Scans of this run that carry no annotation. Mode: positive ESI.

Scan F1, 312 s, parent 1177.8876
strong (>30%): 357.2794 785.5942
medium (5-30%): 358.2825 375.2904 786.5975
weak (<5%): 161.1321 175.1475 189.1635 195.1392 215.1801 229.1953 243.2096 247.1698 261.1852 275.2014 339.2690 359.2878 376.2926 393.2987 749.5720 767.5849 787.6024

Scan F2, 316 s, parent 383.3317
strong (>30%): 383.3330
medium (5-30%): 83.0859 95.0845 109.1011 119.0849 127.1117 133.1007 135.1184 147.1169 161.1325 175.1482 189.1630 201.1633 215.1807 243.2110 255.2055 355.3301 365.3206 381.2436
weak (<5%): 105.0712 123.1155 145.0990 159.1187 213.1610 273.2178 297.2567 366.3262 367.3260

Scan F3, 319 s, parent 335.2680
strong (>30%): 335.2687
medium (5-30%): 85.0303 136.0071 140.9438 187.0822 193.1010 194.0101 195.0330 204.9979 207.0938 209.8723 220.1117 228.1883 266.1429 270.9506 293.0654 303.1319 303.6858 310.0358 311.1028 322.1310 333.2187
weak (<5%): 205.0827 254.9296

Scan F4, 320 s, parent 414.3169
strong (>30%): 395.2963 397.3044 412.3048 414.3195
medium (5-30%): 79.0586 85.0283 95.0836 110.1080 112.9484 121.0992 123.1141 145.1022 159.0845 159.1218 161.1351 171.1176 173.1420 191.1790 213.1578 214.1659 227.1845 230.2119 241.1920 255.2041 288.1447 353.2265 396.2970 398.3122

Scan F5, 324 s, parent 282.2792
strong (>30%): 282.2812
medium (5-30%): 79.0530 97.0985 108.0865 111.0027 116.0158 133.0643 135.1186 137.0970 153.1187 163.0364 163.1491 171.1415 177.0211 178.0432 187.1470 208.2055 237.1873 241.1199 249.0588 252.2677 254.2734 259.1238 260.0842 264.2675 266.9667 271.0665 274.9200

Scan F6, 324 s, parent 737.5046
strong (>30%): 737.5054
medium (5-30%): 250.2538 301.3036 332.0226 343.1615 735.4137
weak (<5%): 160.9226 180.0867 207.8786 222.8722 225.0416 257.1887 259.1882 300.2865 363.3154 371.1617 381.2495 394.2055 401.2267 421.0732 441.0470 448.1922 461.3600 483.1078 503.2762 543.0550 693.4343 712.3167

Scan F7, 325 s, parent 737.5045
strong (>30%): 737.5036
weak (<5%): 78.8993 176.9815 184.0731 225.1026 260.8698 276.1366 301.3137 307.0444 309.1393 313.3607 347.0316 362.1595 427.1988 428.1719 428.2184 481.2278 484.9807 518.2477 580.8609 586.0382 603.4120 610.1318 639.3181 643.3447 691.0088 704.0536 711.7919

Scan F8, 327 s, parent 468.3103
strong (>30%): 184.0730 468.3129
medium (5-30%): 104.1088 465.3651
weak (<5%): 85.0985 110.0661 120.0884 124.9985 168.0391 184.0502 185.0291 185.0730 185.9795 189.0973 197.8766 217.1237 223.9353 227.1756 258.1166 283.2519 285.2396 326.1237 368.3468 434.1220 439.0239 447.3452 450.2987 466.3236

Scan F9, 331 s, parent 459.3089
strong (>30%): 459.3124
medium (5-30%): 81.0673 95.0881 99.0259 122.0891 130.0864 162.1189 180.1044 198.1261 210.1236 216.1125 219.9810 243.9040 274.1296 322.2683 360.1410 384.2513 388.3356 389.1151 403.0049 413.1739 416.1968 419.2278 425.0641 432.5132 450.9039 453.2008 456.2625

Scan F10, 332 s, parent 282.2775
strong (>30%): 282.2805
medium (5-30%): 243.1353 252.2683
weak (<5%): 74.9303 83.0851 85.0271 103.1251 107.0905 111.0702 133.0633 136.9916 144.9927 152.0591 169.0015 175.0433 191.0934 207.1428 212.2390 229.1930 231.0693 232.1144 239.8864 251.1407 264.2550 264.9911 265.1731 265.2588 266.2827

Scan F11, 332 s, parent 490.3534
strong (>30%): 490.3495
medium (5-30%): 79.0530 81.0740 121.9901 127.0118 137.0995 164.1169 165.0905 180.1059 277.1578 292.3045 307.1564 308.2798 321.2369 322.1542 355.2668 357.2833 359.0331 395.0733 419.1785 420.2041 437.2009 438.1936 443.2045 444.1888 444.9789 447.2327 488.3020

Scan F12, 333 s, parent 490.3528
strong (>30%): 85.0267 490.3537
medium (5-30%): 107.0656 117.0652 135.1056 143.1038 144.1028 162.1167 165.0629 185.0573 189.0116 223.1495 225.2377 243.9430 261.1140 299.0593 307.0417 315.9837 331.9159 347.2150 380.6586 400.0809 416.0347 419.1778 419.2238 420.1913 437.1876 488.2975

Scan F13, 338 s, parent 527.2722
strong (>30%): 142.9390
medium (5-30%): 104.1061 135.1145 142.0060 142.0205 144.9342 160.9500 184.0707 268.2728 341.3053 365.0750 372.0466 381.8722 396.2423 405.7090 413.1278 421.2627 483.3399 514.1238 524.3828
weak (<5%): 227.1839 231.0304 251.0122 285.2856 353.3084 376.8261 382.7021 525.3930

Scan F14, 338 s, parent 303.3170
strong (>30%): 284.2959
medium (5-30%): 81.0710 95.0847 254.2836 266.2854 283.2812 285.2977
weak (<5%): 79.0547 83.0856 84.0880 93.0691 97.1030 98.1101 107.0703 109.1049 124.1197 126.1448 149.1109 207.2171 211.2110 240.2669 246.9730 255.2892 265.2629 267.2866 285.1724 286.2947 301.2572

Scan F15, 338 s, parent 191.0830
strong (>30%): 191.0854
medium (5-30%): 137.9637 148.0899 150.0543 164.0508 174.0373 185.0507 189.0689

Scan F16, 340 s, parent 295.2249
strong (>30%): 295.2250
medium (5-30%): 81.0662 87.0235 95.0859 97.0776 120.0799 122.0243 125.0993 140.1135 147.1200 160.0191 163.1483 171.1345 173.1365 185.1147 193.0185 210.1090 217.9543 221.1481 248.1012 255.2296 277.2255 279.2388
weak (<5%): 97.0953 123.0834 145.0772 172.9539 195.1362

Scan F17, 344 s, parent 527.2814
strong (>30%): 142.9381
medium (5-30%): 104.1063 124.0746 131.0826 142.9115 157.0282 213.0184 223.1700 341.3055 352.2582 524.4259 527.2831
weak (<5%): 142.8559 147.1175 158.0813 172.1433 189.1310 191.0463 250.9430 284.3034 319.9260 339.2167 346.7363 422.2407 422.2776 434.0283 448.4008 485.5594

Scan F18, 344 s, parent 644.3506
strong (>30%): 213.9691 539.2753 557.2860 598.3132
medium (5-30%): 136.9212 154.9302 172.9456 190.9541 222.8805 231.9781 339.2905 521.2565 539.8859 540.2685 541.2816 557.2358 558.2855 559.2892 575.2597 580.2948 581.3098 582.3122 593.2973 599.3107 600.3115 616.3146 617.3218 621.3245

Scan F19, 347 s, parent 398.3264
strong (>30%): 398.3271
medium (5-30%): 85.0275 97.0661 137.1317 148.1218 153.1329 184.0724 218.1263 231.1725 237.2224 269.1898 271.1134 278.7884 290.3043 310.2225 339.2552 350.9647 355.2252 357.2387 362.3575 364.0950 366.8918 376.9999 379.2923 396.3141
weak (<5%): 116.0713 116.9552 192.1070

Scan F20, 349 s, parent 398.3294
strong (>30%): 85.0256 398.3263
medium (5-30%): 93.0716 115.9611 124.0445 125.0884 132.0109 133.0591 143.0063 144.1007 183.7808 204.9123 216.1039 227.1205 231.1706 236.0442 240.0345 245.0435 255.2142 275.2634 277.2020 284.1811 342.1242 369.1503 379.3332 383.3261 387.7507 396.3208

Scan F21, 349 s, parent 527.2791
strong (>30%): 142.9390
medium (5-30%): 160.9489 339.2846 341.3050 527.2858
weak (<5%): 88.0412 97.0233 104.1080 144.8907 155.0114 158.1021 174.0741 194.9389 215.1412 242.0390 264.1655 303.1710 304.8109 305.1536 307.9165 340.2948 399.2078 399.7779 421.2636 422.4550 483.5255 512.1941 513.9491

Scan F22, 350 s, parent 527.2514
strong (>30%): 142.9391
medium (5-30%): 93.0740 137.0366 144.9316 160.9512 181.9932 184.0646 243.1831 341.3154 347.0677 354.3019 434.7715 493.0243 524.3801 524.8436
weak (<5%): 83.0846 103.0724 147.1197 163.1427 228.1929 303.0374 339.2978 342.3163 355.1316 380.7705 413.2397 445.3622 449.2591

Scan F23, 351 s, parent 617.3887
strong (>30%): 617.3877
medium (5-30%): 210.9224 212.9149 243.9448 245.9354 246.9197 247.9319 267.9424 268.9248 269.9375 277.0870 289.9412 290.9214 309.9529 329.9636 333.9442 351.9652 391.9802 393.9720 413.9806 475.9904 525.3417 540.0070 558.0219 615.3407
weak (<5%): 204.9716 331.9473 526.3413

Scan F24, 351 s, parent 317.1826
strong (>30%): 298.3106
medium (5-30%): 81.0702 147.0296 149.0601 184.0513 268.3028 269.3044 280.3025 299.3140
weak (<5%): 83.0870 96.0888 97.1018 105.0327 109.1022 111.1196 112.0272 135.0292 169.9916 205.0933 240.0593 254.2877 255.2889 280.1540 281.3030 283.1024 283.9226 298.2635 300.3205

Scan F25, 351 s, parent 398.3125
strong (>30%): 85.0292 171.8726 396.3105
medium (5-30%): 82.0522 93.0699 100.0778 108.0568 111.0648 111.0798 133.9725 157.1053 161.0965 173.1301 185.1296 189.0067 193.1955 207.0569 232.0815 283.2579 301.2446 309.0846 317.1851 337.2187 339.2522 340.2400 379.3200 380.1469 381.1336

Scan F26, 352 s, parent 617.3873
strong (>30%): 540.0079 617.3911
medium (5-30%): 245.9373 246.9170 247.9352 265.9388 267.9405 269.9359 274.9363 277.0884 287.9492 288.9321 288.9869 289.9444 307.9535 311.9482 329.9659 351.9598 352.9492 373.9654 393.9732 413.9799 455.9818 475.9927 477.9849 481.0391 525.3360 558.0190

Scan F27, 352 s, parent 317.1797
strong (>30%): 298.3118
medium (5-30%): 83.0826 95.0851 184.0506 268.2996 280.3020 299.3142
weak (<5%): 85.1030 97.1002 119.0197 120.0283 125.1184 126.0241 145.8910 147.0315 149.0588 154.0495 165.0443 175.0318 193.0632 251.0415 265.3000 267.2567 268.2497 269.3055 281.2987 299.2757 315.2045

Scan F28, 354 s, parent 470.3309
strong (>30%): 470.3320
medium (5-30%): 81.0688 85.0300 86.0336 95.0856 97.0966 121.1036 133.1044 135.0881 137.0583 143.0805 145.1035 147.1102 149.0755 149.1387 171.1196 185.1323 284.1158 291.0329 300.1400 309.1873 342.3208 365.2209 402.9802 426.7621 443.2217 449.2921 468.2856

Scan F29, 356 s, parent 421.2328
strong (>30%): 421.2350
medium (5-30%): 146.9829 221.0550 321.1433
weak (<5%): 82.0759 98.9859 116.0695 141.0917 155.0041 156.0814 158.9361 164.9876 166.1353 203.0407 252.2646 281.2323 316.1057 319.3082 321.1008 322.1544 335.0671 347.1236 354.7673 386.2857 388.7560 400.3193 402.2201 411.6977

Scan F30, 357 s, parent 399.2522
strong (>30%): 101.0967 199.0721 299.1633 399.2532
medium (5-30%): 80.9515 83.0875 85.0274 98.9845 133.9679 143.0123 148.0558 243.0946 249.9449 255.1376 296.2940 300.1646 339.2452 397.3018
weak (<5%): 81.0714 84.0790 101.0808 129.1031 140.0719 164.1867 343.1950 370.2548 373.9692 379.9528

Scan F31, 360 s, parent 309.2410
strong (>30%): 309.2424
medium (5-30%): 85.1041 95.0845 107.0814 137.1343 155.1788 158.1064 190.9692 204.8848 214.8651 228.8835 233.2009 235.0486 248.1027 268.8148 269.2495 271.2102 273.0593 290.7196 296.1692
weak (<5%): 88.0265 89.0408 124.0877 150.1354 232.9763 251.1118 295.9930 303.8686

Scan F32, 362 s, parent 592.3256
strong (>30%): 180.1014 299.1380 301.1553 303.1700
medium (5-30%): 273.1616 300.1449 302.1568 304.1749 343.1606 466.2377 589.3062 592.3204
weak (<5%): 124.0749 181.1077 214.1435 225.0995 241.1321 242.1435 274.1633 291.1699 297.1217 305.1821 344.1694 464.2203 465.2220 467.2408 468.2381 590.3062

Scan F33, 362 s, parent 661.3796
strong (>30%): 661.3771
medium (5-30%): 131.9756 133.0859 159.1144 210.1371 229.1645 242.2608 282.0766 324.2697 344.2277 386.1647 454.1493 458.2295 458.9525 607.6249 659.2556
weak (<5%): 141.0724 145.0444 217.1581 316.0372 351.2942 362.0967 379.2180 448.7120 505.6821 544.1666 629.9650 659.4256

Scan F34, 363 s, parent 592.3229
strong (>30%): 180.1020 299.1401 301.1553 303.1695
medium (5-30%): 300.1447 302.1575 304.1739 343.1708 466.2315 589.2988 590.3008 592.3246
weak (<5%): 124.0756 162.0955 181.1024 211.1210 225.0994 256.1252 259.1400 271.1444 273.1583 285.1219 343.1341 464.2246 465.2238 467.1923 467.2287 468.2282

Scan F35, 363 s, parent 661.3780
strong (>30%): 661.3815
medium (5-30%): 97.1016 151.0748 180.1042 185.0383 229.1590 243.2888 264.1261 272.0762 278.1442 289.0230 331.8560 335.1620 337.2795 357.9707 364.8137 378.9784 400.2113 403.7402 455.1867 505.0056 524.5065 551.1634 580.3162 603.8002 656.8804 658.3755 659.2739

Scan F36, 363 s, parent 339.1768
strong (>30%): 337.1057 339.1760
medium (5-30%): 81.0715 86.0993 126.0626 137.0765 147.1152 155.0254 177.0047 187.1282 191.0403 195.0136 203.1302 211.0961 241.0822 242.8692 244.1243 273.0386 277.1450 279.2436 305.1817 313.1857 320.3206 324.3311 325.3309 327.0301 337.2047 337.3199

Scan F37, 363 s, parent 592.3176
strong (>30%): 180.1021 299.1379 301.1548 303.1707
medium (5-30%): 300.1426 302.1595 304.1746 343.1633 466.2343 589.2980 590.3089
weak (<5%): 124.0749 162.0923 181.1053 211.1220 213.1057 224.1051 225.1083 227.1176 242.1417 259.1443 271.1473 273.1613 297.1306 301.0545 344.1667 464.2218 467.2363

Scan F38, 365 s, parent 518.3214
strong (>30%): 104.1076 459.2491 518.3244
medium (5-30%): 130.0535 146.9708 161.1241 184.0732 218.9769 242.2889 275.1479 287.2750 313.2727 314.2723 327.0501 335.2565 379.0432 426.7202 454.3443 456.2321 460.2547 466.7125 515.2666 515.3077 515.8450 516.3173
weak (<5%): 239.1168 432.2003 489.7395

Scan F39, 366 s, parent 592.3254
strong (>30%): 180.1032 301.1551 303.1700
medium (5-30%): 273.1572 299.1394 300.1457 302.1584 304.1731 343.1651 466.2328 589.3025 592.3196
weak (<5%): 124.0771 181.1048 197.1087 211.1241 213.1030 225.1026 240.1265 242.1387 255.1282 259.1432 271.1457 283.1452 344.1713 464.2167 467.2399 590.3013

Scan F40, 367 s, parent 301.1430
strong (>30%): 282.3149 301.1407
medium (5-30%): 76.9473 113.0628 153.1253 165.0857 167.0681 180.1017 205.1632 239.1482 245.2279 254.2957 256.1681 263.1234 263.2393 275.1599 281.1105 282.1819 282.2170 282.2426 283.2104 283.2665 283.3161 284.2930 284.3190 285.2305 289.2175 293.1698

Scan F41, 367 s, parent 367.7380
strong (>30%): 86.0981 275.1535 277.1564 293.1599
medium (5-30%): 85.0290 95.0877 103.1235 112.9923 113.0271 165.1282 169.0481 177.1713 184.0768 187.1459 228.9821 239.1380 260.1738 265.2664 268.1493 276.1577 286.1553 297.1686 303.1687 313.1864 314.0609 317.1842 321.1645 350.3560

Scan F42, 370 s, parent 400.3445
strong (>30%): 85.0288 400.3444
medium (5-30%): 296.2969 398.3322
weak (<5%): 125.0225 144.1044 148.1250 162.1136 184.0733 194.9381 250.9429 254.1930 283.2598 297.2986 305.2508 306.1658 309.0002 341.2607 343.2370 352.2349 359.2962 370.0041 373.7907 391.7970 395.8131 397.3672 398.1368 398.2555

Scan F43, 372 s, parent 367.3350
strong (>30%): 86.0936 367.3376
medium (5-30%): 93.0752 95.0828 102.0483 111.1149 115.0706 119.0875 121.0994 131.0078 133.0992 137.1362 139.0645 159.1138 173.1360 175.1551 181.0513 184.0688 203.1778 229.1986 247.2440 287.1371 296.3033 305.1278 321.3033 350.3421 362.2868 365.1390

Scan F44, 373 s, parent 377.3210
strong (>30%): 80.9473 86.0938 95.0617 111.1141 127.0371 128.0567 157.1032 164.9801 167.1145 180.1083 185.1634 196.0001 203.1504 203.8717 211.1368 227.2057 265.1360 279.1257 291.1809 307.1464 308.0637 310.8699 329.1452 336.2637 346.2457 351.2920 362.3459 375.3230

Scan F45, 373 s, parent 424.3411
strong (>30%): 424.3474
medium (5-30%): 85.0307 95.0616 97.1015 104.0899 104.1106 111.1151 120.0868 136.9906 170.0943 181.1014 254.2752 255.2521 264.2838 270.9857 291.8504 298.7014 299.1375 303.1651 310.3128 335.8304 355.1805 359.1514 365.1332 378.8651 422.1790 422.3116 422.3434

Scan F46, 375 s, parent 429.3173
strong (>30%): 429.3199
medium (5-30%): 85.0264 112.0832 115.0367 142.0178 155.0053 190.9602 203.0378 234.0554 239.1476 240.1476 254.2818 259.0966 290.2947 302.8921 304.1199 330.0667 367.2375 388.9210 413.2274 419.2601 422.1581 423.7543 426.2963 426.3618 426.8123 427.3642 427.7537

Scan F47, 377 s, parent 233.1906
strong (>30%): 233.1876
medium (5-30%): 92.0620 105.0004 119.0887 138.9898 144.1049 145.0152 150.9908 152.9606 161.0134 161.9987 176.0297 179.1575 187.1134 189.1594 203.1434 209.1415 210.0536 210.9562 230.7920

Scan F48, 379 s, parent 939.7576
strong (>30%): 339.2214 357.2324 639.4890 640.4919
medium (5-30%): 321.2109 340.2255 345.2390 358.2360 375.2429 376.2462 641.4928
weak (<5%): 322.2137 341.2281 343.2152 359.2393 361.2244 639.3208 640.3977 642.4886 643.4802 645.5021

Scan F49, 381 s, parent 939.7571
strong (>30%): 357.2323 639.4895 640.4915
medium (5-30%): 321.2114 339.2214 340.2253 345.2386 358.2355 375.2436 641.4973
weak (<5%): 322.2147 359.2364 376.2450 377.2475 380.2474 639.3631 642.5063 643.4844 645.5045

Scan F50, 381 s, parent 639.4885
strong (>30%): 339.2218 357.2311 639.4933
medium (5-30%): 321.2103 337.1068 340.2244 358.2351 375.2431 376.2441
weak (<5%): 146.0941 211.0492 314.1704 321.1771 322.2012 335.2117 337.2030 337.2428 340.1428 341.1996 343.1368 344.2092 382.2643 399.2697 431.0654 477.2980 496.2527 629.8630 637.3982

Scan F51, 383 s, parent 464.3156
strong (>30%): 292.3034 464.3173
medium (5-30%): 165.0901 166.0930 173.0248 198.0496 283.1785 293.3025 310.3130 327.2800 345.2446 446.3001
weak (<5%): 108.8639 117.0688 175.0990 216.0715 221.0920 299.1339 307.1617 310.2871 313.7383 315.1577 373.9711 377.9912 384.2168 391.2919 399.4827 447.3017

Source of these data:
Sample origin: Homo sapiens
Instrument: impact
Study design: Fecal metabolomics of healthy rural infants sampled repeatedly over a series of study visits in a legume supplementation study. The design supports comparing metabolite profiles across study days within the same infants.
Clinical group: healthy
Method: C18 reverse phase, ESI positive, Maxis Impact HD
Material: feces
Extract: ethanol-water (9:1)
Time: day 0
Dataset: Malawi Legume Study
